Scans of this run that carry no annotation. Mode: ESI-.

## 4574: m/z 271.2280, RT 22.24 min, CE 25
202.0788 999
202.1012 115
202.1074 56
202.8870 42
271.2281 751

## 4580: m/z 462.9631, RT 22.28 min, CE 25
168.9893 111
202.0502 79
202.0788 999
202.1011 107
218.9863 120
418.9743 127

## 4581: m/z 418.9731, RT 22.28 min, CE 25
168.9893 48
202.0788 999
202.1012 99
202.1073 48
418.9740 69

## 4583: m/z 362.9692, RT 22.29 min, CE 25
118.9925 128
168.9894 434
202.0500 84
202.0788 999
202.1012 103
318.9796 456

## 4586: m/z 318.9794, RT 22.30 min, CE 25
118.9923 397
168.9893 999
202.0788 547
202.1013 65
318.9798 853

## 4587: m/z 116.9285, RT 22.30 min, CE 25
73.0291 107
99.9255 519
116.9282 999

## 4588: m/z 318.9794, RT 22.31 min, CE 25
118.9923 367
168.9893 999
169.9928 62
202.0788 836
202.1012 99
202.1075 55
318.9797 670

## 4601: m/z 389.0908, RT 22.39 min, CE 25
202.0501 74
202.0788 999
202.1011 98
202.1140 45
389.0916 53

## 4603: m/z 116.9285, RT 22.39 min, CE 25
73.0291 134
99.9255 497
100.9256 76
116.9282 999

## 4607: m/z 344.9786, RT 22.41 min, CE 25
202.0500 83
202.0788 999
202.1012 108

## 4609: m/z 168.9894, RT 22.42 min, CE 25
55.0465 25
81.9640 22
87.8634 27
105.8626 23
135.9919 30
168.9894 999

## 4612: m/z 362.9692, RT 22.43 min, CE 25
118.9923 201
168.9893 635
202.0788 999
202.1012 112
202.1074 57
202.1135 40
318.9798 527

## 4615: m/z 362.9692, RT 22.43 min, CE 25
118.9924 159
168.9893 443
202.0788 999
202.1012 115
202.1075 40
318.9798 431
319.9834 48

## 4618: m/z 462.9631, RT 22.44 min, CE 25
168.9893 116
202.0788 999
202.1013 100
218.9862 108

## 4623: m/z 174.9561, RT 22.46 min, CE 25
54.9787 142
102.0325 170
118.9659 428
146.9609 999

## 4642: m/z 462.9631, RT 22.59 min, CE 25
168.9893 143
202.0788 999
202.1012 101
202.1075 44
218.9862 151
418.9740 72

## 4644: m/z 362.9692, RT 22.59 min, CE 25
118.9924 260
168.9893 819
202.0788 999
202.0960 127
202.1009 96
202.1075 50
318.9798 778
319.9833 53

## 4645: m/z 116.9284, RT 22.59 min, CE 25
73.0290 129
99.9255 569
116.9282 999

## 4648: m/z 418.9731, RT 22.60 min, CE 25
168.9892 48
202.0788 999
202.1012 115
218.9863 50

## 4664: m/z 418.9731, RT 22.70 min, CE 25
168.9894 50
202.0788 999
202.1012 99
202.1079 48
218.9863 72
418.9737 72

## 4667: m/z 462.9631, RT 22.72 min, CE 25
168.9893 144
202.0501 90
202.0788 999
202.1010 93
218.9863 172
418.9740 241

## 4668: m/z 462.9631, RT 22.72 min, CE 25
168.9893 52
202.0505 72
202.0788 999
202.1010 103
202.1075 41
218.9862 42

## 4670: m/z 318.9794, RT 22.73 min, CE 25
118.9923 435
168.9893 999
202.0788 497
202.1009 59
318.9797 877

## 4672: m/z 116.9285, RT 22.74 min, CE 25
73.0291 96
99.9255 584
116.9282 999

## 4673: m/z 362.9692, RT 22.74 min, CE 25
118.9923 153
168.9893 465
202.0439 58
202.0788 999
202.1012 117
202.1074 64
318.9798 359

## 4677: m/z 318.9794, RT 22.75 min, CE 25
118.9923 402
168.9893 999
169.9927 52
202.0788 850
202.1010 96
202.1075 49
318.9798 659

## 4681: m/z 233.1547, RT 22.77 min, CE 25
202.0504 78
202.0788 999
202.1011 91
233.1548 312

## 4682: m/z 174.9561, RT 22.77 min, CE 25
58.0311 126
63.0269 149
72.8979 144
82.8946 133
118.9660 483
146.9610 999
150.9352 239
150.9430 170
166.9985 142

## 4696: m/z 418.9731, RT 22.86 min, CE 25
168.9893 97
202.0500 80
202.0788 999
202.1012 105
218.9863 74

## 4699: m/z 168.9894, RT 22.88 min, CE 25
54.0259 29
68.6896 25
98.3581 24
110.5323 27
148.7124 25
168.9893 999

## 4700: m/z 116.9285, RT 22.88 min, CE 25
73.0291 103
99.9255 501
116.9282 999

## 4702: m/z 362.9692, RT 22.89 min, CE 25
118.9923 214
168.9893 845
202.0788 999
202.1012 116
202.1073 46
318.9798 806
319.9830 46

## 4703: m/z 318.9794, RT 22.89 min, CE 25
118.9923 398
168.9893 999
202.0788 507
202.1009 52
318.9797 803

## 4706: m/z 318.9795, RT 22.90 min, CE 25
118.9923 412
168.9893 999
169.9927 66
202.0449 42
202.0497 54
202.0788 905
202.1010 95
202.1074 47
318.9797 787

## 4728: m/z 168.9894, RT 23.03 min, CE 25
77.3274 26
119.8153 26
120.2427 23
168.9893 999

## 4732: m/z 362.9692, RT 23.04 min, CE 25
118.9923 204
168.9893 623
202.0788 999
202.1012 115
202.1074 54
318.9797 593

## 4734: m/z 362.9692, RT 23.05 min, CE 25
118.9924 141
168.9893 478
202.0788 999
202.0959 129
202.1009 110
202.1074 54
318.9798 421
319.9832 54

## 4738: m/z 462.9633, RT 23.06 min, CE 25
168.9893 96
202.0788 999
202.1010 92
218.9863 85

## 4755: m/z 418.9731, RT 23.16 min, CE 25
168.9893 137
202.0498 111
202.0788 999
202.1011 113
218.9862 114
418.9741 112

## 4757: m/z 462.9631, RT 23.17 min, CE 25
168.9893 265
202.0434 62
202.0788 999
202.1010 95
202.1075 49
218.9863 204
268.9835 56
418.9742 333

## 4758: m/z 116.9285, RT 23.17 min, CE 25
73.0291 94
99.9255 517
116.9282 999

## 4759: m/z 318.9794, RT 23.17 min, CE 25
118.9923 392
168.9893 999
169.9927 61
202.0434 43
202.0788 818
202.1007 77
202.1077 44
318.9798 566

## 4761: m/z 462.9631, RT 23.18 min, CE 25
168.9893 119
202.0788 999
202.1012 95
202.1074 43
218.9863 88
418.9741 103

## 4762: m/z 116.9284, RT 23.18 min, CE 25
73.0291 116
99.9255 483
100.9256 80
116.9282 999

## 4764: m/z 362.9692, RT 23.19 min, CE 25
118.9923 241
168.9893 690
202.0788 999
202.1009 113
202.1075 56
318.9797 639
319.9828 42

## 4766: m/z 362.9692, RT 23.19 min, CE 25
118.9924 194
168.9893 535
202.0788 999
202.1011 112
202.1074 50
318.9798 468

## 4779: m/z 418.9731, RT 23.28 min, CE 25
168.9893 128
202.0500 70
202.0788 999
202.1011 100
202.1074 43
218.9862 113
418.9742 130

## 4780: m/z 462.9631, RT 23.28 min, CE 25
168.9894 100
202.0500 71
202.0788 999
202.1012 95
218.9862 78
418.9742 88

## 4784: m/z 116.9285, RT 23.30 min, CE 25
73.0290 122
99.9255 540
100.9256 135
116.9282 999

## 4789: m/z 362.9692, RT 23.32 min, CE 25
118.9923 255
168.9893 759
202.0788 999
202.1009 99
202.1080 61
318.9798 600

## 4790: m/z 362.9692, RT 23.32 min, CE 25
118.9924 147
168.9894 427
202.0436 62
202.0788 999
202.1010 89
202.1077 53
318.9795 422

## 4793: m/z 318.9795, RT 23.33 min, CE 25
118.9923 369
168.9893 999
202.0788 441
202.1010 47
318.9798 702

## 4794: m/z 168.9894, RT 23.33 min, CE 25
69.9663 24
71.0937 26
88.8722 27
90.8596 34
98.0411 25
150.9352 55
150.9416 45
168.9893 999

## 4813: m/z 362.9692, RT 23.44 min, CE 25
118.9924 228
168.9893 681
202.0788 999
202.1010 100
202.1137 43
318.9798 583
319.9837 42

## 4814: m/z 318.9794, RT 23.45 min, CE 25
118.9923 464
168.9893 999
202.0788 528
202.1012 54
318.9797 763

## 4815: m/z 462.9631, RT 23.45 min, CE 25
168.9893 204
202.0788 999
202.1012 96
202.1079 51
218.9862 218
268.9832 43
418.9741 260

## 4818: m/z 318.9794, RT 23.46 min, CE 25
118.9923 443
168.9893 999
169.9926 60
202.0788 823
202.1009 85
202.1080 47
318.9798 836

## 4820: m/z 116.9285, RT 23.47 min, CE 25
73.0291 88
99.9255 492
116.9282 999

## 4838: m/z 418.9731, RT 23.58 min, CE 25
168.9893 158
202.0788 999
202.1012 80
202.1078 61
218.9862 139
418.9742 164

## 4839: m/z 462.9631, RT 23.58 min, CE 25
168.9893 119
202.0441 43
202.0788 999
202.1010 100
218.9862 132
418.9741 126

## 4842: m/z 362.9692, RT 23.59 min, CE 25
118.9923 236
168.9893 757
202.0788 999
202.1012 119
202.1075 64
318.9798 808
319.9836 53

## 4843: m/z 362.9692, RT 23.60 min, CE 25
118.9923 177
168.9893 474
202.0788 999
202.1009 101
202.1075 54
318.9798 446
319.9829 43

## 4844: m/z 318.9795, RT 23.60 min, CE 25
118.9923 397
168.9893 999
169.9926 45
202.0432 43
202.0788 863
202.1011 100
202.1079 52
318.9798 709

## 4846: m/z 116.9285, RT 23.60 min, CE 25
73.0291 95
99.9255 527
116.9282 999

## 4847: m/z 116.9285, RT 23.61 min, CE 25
73.0291 88
99.9255 481
100.9256 80
116.9282 999

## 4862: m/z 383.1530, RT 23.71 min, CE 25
202.0788 999
202.1012 96
383.1539 46

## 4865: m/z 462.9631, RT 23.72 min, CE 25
168.9893 133
202.0445 44
202.0499 63
202.0788 999
202.1009 93
202.1075 43
218.9863 119
418.9743 157

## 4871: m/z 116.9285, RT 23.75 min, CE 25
73.0291 67
99.9255 509
116.9282 999

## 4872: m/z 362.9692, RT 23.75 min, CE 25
118.9923 165
168.9893 439
202.0788 999
202.0960 127
202.1008 90
202.1079 57
318.9798 388

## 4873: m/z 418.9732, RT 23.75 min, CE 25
168.9893 141
202.0499 82
202.0788 999
202.1012 93
218.9862 134
418.9741 158

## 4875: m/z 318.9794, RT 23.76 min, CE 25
118.9923 365
168.9893 999
202.0788 451
202.1011 46
318.9798 922

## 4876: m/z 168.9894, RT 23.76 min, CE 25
136.1748 26
147.1495 29
150.9329 30
150.9387 56
151.0852 27
168.9893 999

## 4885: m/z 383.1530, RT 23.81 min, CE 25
96.9597 46
202.0504 64
202.0788 999
202.1012 103
202.1075 45
383.1538 69

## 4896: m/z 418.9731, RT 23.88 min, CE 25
168.9893 144
202.0788 999
202.1011 101
218.9862 148
418.9740 165

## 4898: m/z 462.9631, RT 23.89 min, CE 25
168.9893 336
202.0497 57
202.0788 999
202.1009 112
202.1074 54
218.9862 300
268.9832 62
418.9738 420

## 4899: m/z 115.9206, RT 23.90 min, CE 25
97.9311 85
99.9255 491
115.9204 999

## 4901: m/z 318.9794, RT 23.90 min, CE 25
118.9923 387
168.9893 999
202.0788 405
202.1009 43
318.9798 748

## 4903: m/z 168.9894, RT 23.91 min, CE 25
76.9122 30
76.9220 28
78.1080 26
95.1211 29
168.9893 999

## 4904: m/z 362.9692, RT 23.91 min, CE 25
118.9923 152
168.9893 445
202.0788 999
202.1010 101
202.1074 44
202.8883 41
318.9798 371

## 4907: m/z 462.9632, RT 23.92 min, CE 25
168.9893 124
202.0788 999
202.1012 109
218.9862 120

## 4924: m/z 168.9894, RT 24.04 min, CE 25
51.7663 24
53.7446 25
54.6644 26
80.3035 24
81.6554 26
93.8120 29
97.7624 25
127.9458 28
138.5551 25
168.9893 999

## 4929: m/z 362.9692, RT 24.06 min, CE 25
118.9923 248
168.9893 767
202.0788 999
202.1008 108
202.1075 47
318.9797 746
319.9828 44

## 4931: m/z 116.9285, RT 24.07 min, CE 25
73.0291 80
99.9255 492
116.9282 999

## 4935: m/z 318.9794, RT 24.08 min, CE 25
118.9923 425
168.9893 999
169.9926 56
202.0788 752
202.1011 89
318.9798 555

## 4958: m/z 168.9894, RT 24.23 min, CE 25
58.0767 31
72.7346 32
73.5598 35
74.6868 30
76.3538 33
78.1855 33
102.6002 30
126.7869 34
156.9594 33
168.9893 999

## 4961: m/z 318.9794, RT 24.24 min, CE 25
118.9923 419
168.9893 999
202.0788 441
202.1010 51
318.9798 685

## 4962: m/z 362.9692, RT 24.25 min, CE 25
118.9923 170
168.9893 465
202.0788 999
202.1012 118
202.1074 61
318.9797 355

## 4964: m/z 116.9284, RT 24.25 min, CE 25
73.0290 90
99.9255 533
116.9282 999

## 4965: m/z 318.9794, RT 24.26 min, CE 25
118.9923 424
168.9893 999
169.9926 57
202.0788 952
202.0959 121
202.1012 114
202.1074 67
318.9797 540

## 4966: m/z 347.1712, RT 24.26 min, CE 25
202.0499 89
202.0788 999
202.1012 117

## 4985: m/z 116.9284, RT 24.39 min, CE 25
73.0291 83
99.9255 465
116.9282 999

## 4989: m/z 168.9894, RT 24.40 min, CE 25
75.0781 27
82.0994 28
110.0371 30
120.8636 28
168.9893 999

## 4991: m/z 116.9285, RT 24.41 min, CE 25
73.0291 90
99.9255 454
100.9256 94
116.9282 999

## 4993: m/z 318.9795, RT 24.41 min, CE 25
118.9924 384
168.9893 999
202.0788 433
202.1010 46
318.9798 693

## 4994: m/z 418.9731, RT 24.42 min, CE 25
168.9893 90
202.0788 999
202.1012 103
202.1073 49
218.9861 89
418.9743 128

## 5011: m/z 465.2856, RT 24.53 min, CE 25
202.0445 57
202.0499 80
202.0788 999
202.1010 102
465.2872 93

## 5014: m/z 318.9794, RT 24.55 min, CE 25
118.9923 386
168.9893 999
202.0788 611
202.1013 76
318.9798 870

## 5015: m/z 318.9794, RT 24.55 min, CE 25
118.9923 442
168.9893 999
169.9928 49
202.0444 42
202.0788 908
202.1009 95
202.1074 47
318.9798 669

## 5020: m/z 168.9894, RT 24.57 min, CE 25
64.9873 27
68.0750 24
111.8764 30
114.9606 26
120.0504 29
134.8408 28
160.2078 31
168.9893 999

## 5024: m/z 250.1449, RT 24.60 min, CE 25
202.0788 999
202.1011 89
250.1451 480

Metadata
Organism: Homo sapiens
Instrument: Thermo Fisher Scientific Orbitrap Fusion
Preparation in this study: Milk and stool extracted with ice-cold methanol (stool in methanol:water 1:1, bead-beaten), diluted 1:10; reversed-phase Luna C18 LC, Orbitrap Fusion, positive and negative mode, 120,000 resolution.
This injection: material: infant stool; clinical group: maternal vitamin D deficient (25-D <20 ng/mL); extract: methanol; sample source: Infant Stool MS Ionization; vitamin d status: Low
Data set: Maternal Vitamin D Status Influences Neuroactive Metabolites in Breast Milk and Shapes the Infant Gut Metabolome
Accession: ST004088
